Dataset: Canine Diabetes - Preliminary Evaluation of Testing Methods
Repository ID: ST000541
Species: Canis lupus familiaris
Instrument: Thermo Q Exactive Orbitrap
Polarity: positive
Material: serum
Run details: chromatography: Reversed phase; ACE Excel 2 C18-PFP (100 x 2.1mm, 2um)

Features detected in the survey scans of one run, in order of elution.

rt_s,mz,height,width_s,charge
41,486.785,2.3e5,2,-
41,484.788,2.3e5,2,-
41,166.906,2.2e5,2,-
41,544.744,2.1e5,2,-
41,542.746,2.0e5,2,-
41,100.917,1.9e5,2,-
41,532.717,1.8e5,1,-
42,114.893,7.0e5,2,-
42,355.057,6.6e5,1,-
42,268.027,6.4e5,1,-
42,336.014,4.5e5,1,-
42,255.977,4.5e5,1,-
42,205.092,3.6e5,1,-
42,265.088,3.3e5,1,-
42,218.042,3.1e5,1,-
42,135.977,2.5e5,1,-
42,240.838,1.9e5,1,-
42,202.068,7.9e5,1,-
42,214.056,7.4e5,1,-
42,183.110,6.4e5,1,-
42,154.058,3.4e5,1,-
42,127.048,2.6e5,1,-
42,156.877,5.7e5,2,-
42,186.073,4.5e5,1,-
42,185.960,4.4e5,2,-
42,104.992,4.0e5,1,-
42,216.834,4.0e5,2,-
42,138.052,3.3e5,1,-
42,237.972,2.7e5,2,-
42,502.676,2.4e5,2,-
42,165.987,2.1e5,2,-
42,458.696,2.0e5,2,-
42,272.794,1.4e6,2,-
42,432.693,1.3e6,1,-
42,271.039,1.3e6,1,-
42,130.086,1.3e6,2,-
42,430.695,1.3e6,1,-
42,370.740,1.2e6,1,-
42,270.797,1.1e6,1,-
42,140.068,9.4e5,1,-
